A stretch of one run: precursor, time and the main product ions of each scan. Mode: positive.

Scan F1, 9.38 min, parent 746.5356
++++ 70-100%	117.0930, 447.3008, 505.3421
+++ 30-70%	175.1351, 186.1275, 233.1787, 331.2129, 389.2549, 563.3825, 621.4246, 679.4676, 737.5074
++ 10-30%	115.0776, 313.1965, 506.3473, 622.4319, 680.4652, 744.8557

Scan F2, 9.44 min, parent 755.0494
++++ 70-100%	447.2945
+++ 30-70%	117.0894, 157.1041, 175.1346, 185.1154, 186.1264, 233.1767, 389.2548, 445.2399, 448.2988, 505.3435, 563.3812, 564.3929, 621.4265, 679.4643, 737.5038, 751.5050, 753.5140

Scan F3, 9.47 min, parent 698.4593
++++ 70-100%	698.4573
+ 0-10%	87.0478, 117.0940, 384.3323, 511.4140, 676.4612

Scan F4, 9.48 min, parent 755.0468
++++ 70-100%	115.0780, 389.2503, 447.2958
+++ 30-70%	99.0802, 186.1274, 313.2013, 505.3347, 563.3788, 679.4726, 737.4892, 751.5229, 752.5222

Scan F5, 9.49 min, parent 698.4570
++++ 70-100%	698.4556
+ 0-10%	384.3345, 675.4498, 675.9463, 695.5541, 695.7387

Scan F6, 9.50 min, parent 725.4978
++++ 70-100%	725.5074
++ 10-30%	117.0920, 175.1364, 505.3356
+ 0-10%	99.0818, 108.0853, 115.0750, 447.2964, 723.5078

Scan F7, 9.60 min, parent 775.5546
++++ 70-100%	117.0924, 389.2547, 447.2977, 505.3412, 563.3826
+++ 30-70%	115.0761, 175.1359, 313.2030, 621.4240, 679.4648, 737.5074
++ 10-30%	157.1098, 186.1265, 390.2587, 503.3260, 506.3405, 564.3879, 622.4321

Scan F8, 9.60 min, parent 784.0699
++++ 70-100%	389.2568, 505.3444
+++ 30-70%	117.0906, 157.1239, 175.1377, 186.1273, 447.2925, 563.3754, 621.4223, 679.4763, 725.8337, 737.5063
++ 10-30%	115.0728, 157.1036, 215.1492, 233.1784, 331.2118, 448.3049

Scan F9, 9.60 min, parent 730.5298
++++ 70-100%	727.4782
+++ 30-70%	727.9811, 728.4830
++ 10-30%	728.9907
+ 0-10%	108.0874, 115.0752, 117.0918, 166.1295, 175.1368, 233.1766, 563.3840, 679.4658, 704.4803, 726.8469

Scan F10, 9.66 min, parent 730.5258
++++ 70-100%	727.4763, 727.9820
+++ 30-70%	728.4782
++ 10-30%	108.0890, 117.0936, 175.1345, 233.1767
+ 0-10%	115.0774, 137.1078, 157.1218, 186.1269, 447.2959, 621.4308, 679.4648, 704.4730, 704.9862, 726.8682, 728.9877

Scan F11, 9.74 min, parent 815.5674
++++ 70-100%	815.5667
+ 0-10%	117.0912, 157.1056, 175.1360, 186.1227, 313.2010, 337.1062, 389.2526, 447.2924, 505.3422, 525.3495, 563.3892, 621.4240, 679.4650, 795.5616

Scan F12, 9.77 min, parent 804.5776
++++ 70-100%	117.0920, 389.2564, 447.2960, 505.3396, 563.3832
+++ 30-70%	115.0777, 157.1253, 175.1351, 186.1265, 233.1777, 621.4221, 679.4647, 680.4700, 737.5084, 795.5502
++ 10-30%	157.1051, 331.2117, 564.3853

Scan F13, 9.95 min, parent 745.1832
++++ 70-100%	745.1819
++ 10-30%	262.2554
+ 0-10%	117.0927, 175.1315, 215.1456, 233.1732, 263.2574, 313.1992, 409.2746, 409.7733, 438.2854, 447.3003, 467.3089, 467.8175, 496.3337, 525.3595, 544.5125, 562.5128

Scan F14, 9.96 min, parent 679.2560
++++ 70-100%	365.1389
+++ 30-70%	337.1069, 366.1430
++ 10-30%	338.1084
+ 0-10%	677.4109, 677.4571

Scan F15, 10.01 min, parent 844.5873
++++ 70-100%	844.5878
+ 0-10%	117.0961, 157.1070, 175.1341, 186.1262, 215.1496, 313.1960, 389.2565, 390.2570, 447.2961, 505.3420, 563.3776, 621.4169, 622.4235, 679.4579, 737.5177, 795.5409, 842.5630

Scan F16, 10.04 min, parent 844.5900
++++ 70-100%	844.5861
+ 0-10%	117.0911, 157.1071, 175.1355, 186.1221, 215.1464, 389.2498, 447.3036, 505.3347, 563.3738, 621.4265, 679.4538, 737.4922, 795.5684

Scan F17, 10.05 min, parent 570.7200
++++ 70-100%	570.7242
+ 0-10%	155.0764, 174.0720, 175.0680, 203.0982, 204.0943, 232.1145, 568.5018

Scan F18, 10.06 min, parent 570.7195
++++ 70-100%	570.7243
+ 0-10%	138.0857, 174.0743, 175.0723, 247.0547, 365.1413

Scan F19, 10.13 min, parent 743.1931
++++ 70-100%	117.0937, 175.1352
+++ 30-70%	157.1240, 438.2856, 447.2987, 467.3170, 496.3317

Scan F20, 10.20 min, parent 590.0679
++++ 70-100%	590.0696
+ 0-10%	108.0863, 155.0586, 155.0797, 174.0716, 175.0782, 203.0951, 204.0969, 232.1151, 249.0564, 251.0583, 261.1351, 307.1079, 365.1497, 389.2496, 505.3338, 539.2823

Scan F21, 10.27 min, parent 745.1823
++++ 70-100%	745.1827
++ 10-30%	117.0932
+ 0-10%	108.0874, 175.1320, 233.1762, 322.2000, 389.2573, 467.3181, 487.3267, 554.3801, 563.3846, 583.3940, 679.4641

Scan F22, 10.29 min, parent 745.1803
++++ 70-100%	745.1787
++ 10-30%	117.0914, 166.1319, 175.1349, 233.1800
+ 0-10%	87.0467, 115.0817, 467.3359, 621.4215

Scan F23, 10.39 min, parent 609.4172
++++ 70-100%	609.4166
+ 0-10%	117.0939, 155.0786, 174.0741, 175.0804, 203.0939, 204.0919, 232.1152, 233.1197, 261.1270, 371.2433, 389.2586, 409.2769, 447.2989, 467.3077, 505.3345, 563.3671

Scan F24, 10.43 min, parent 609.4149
++++ 70-100%	609.4157
+ 0-10%	117.0914, 174.0735, 175.0690, 175.0919, 203.0916, 232.1152, 249.0645, 261.1383, 262.1420, 365.1479, 447.2920, 467.3144, 481.2394, 505.3356, 525.3619, 539.2786, 563.3823

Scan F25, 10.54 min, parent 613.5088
++++ 70-100%	613.5082
+++ 30-70%	610.0851
++ 10-30%	610.4204
+ 0-10%	87.0452, 99.0808, 108.0861, 117.0929, 166.1283, 175.0682, 175.1346, 331.2053, 389.2537, 447.2991, 448.3001, 563.3726, 610.7805, 611.3973

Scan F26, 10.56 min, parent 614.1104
++++ 70-100%	117.0916, 175.1337, 389.2568, 447.2960, 505.3443, 563.3848
+++ 30-70%	87.0457, 99.0834, 108.0841, 115.0775, 137.1085, 157.1224, 166.1290, 233.1759, 387.2393, 610.4142, 610.7611, 612.4041

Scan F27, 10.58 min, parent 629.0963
++++ 70-100%	629.0964
+ 0-10%	99.0829, 155.0828, 232.1156, 249.0643, 286.8878, 371.2382, 380.2459, 389.2512, 400.2599, 409.2582, 438.2944, 447.2934, 496.8273, 505.3430, 506.3429, 563.3735, 621.4311

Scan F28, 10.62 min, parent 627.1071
++++ 70-100%	624.0389
++ 10-30%	623.0319
+ 0-10%	155.0793, 175.1332, 203.0954, 204.0921, 232.1153, 380.2477, 409.2695, 438.2927, 447.2977, 467.3125, 505.3354, 542.0124, 563.3825, 621.4226, 624.3909, 625.0362

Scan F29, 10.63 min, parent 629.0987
++++ 70-100%	629.0964
+ 0-10%	117.0945, 174.0740, 175.1338, 203.0901, 313.2019, 317.1704, 351.2277, 380.2512, 389.2512, 409.2721, 438.2940, 447.2903, 467.3101, 467.8104, 505.3365, 563.3766, 621.4200

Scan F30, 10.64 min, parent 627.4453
++++ 70-100%	624.0377
++ 10-30%	174.0730, 232.1152, 389.2549, 409.2761, 447.2972, 505.3359, 621.4213, 625.0387
+ 0-10%	155.0810, 203.0942, 204.0942, 261.1330, 380.2472, 438.2921, 467.3158, 496.3326, 542.0187

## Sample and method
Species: Homo sapiens
MS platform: maXis
Preparation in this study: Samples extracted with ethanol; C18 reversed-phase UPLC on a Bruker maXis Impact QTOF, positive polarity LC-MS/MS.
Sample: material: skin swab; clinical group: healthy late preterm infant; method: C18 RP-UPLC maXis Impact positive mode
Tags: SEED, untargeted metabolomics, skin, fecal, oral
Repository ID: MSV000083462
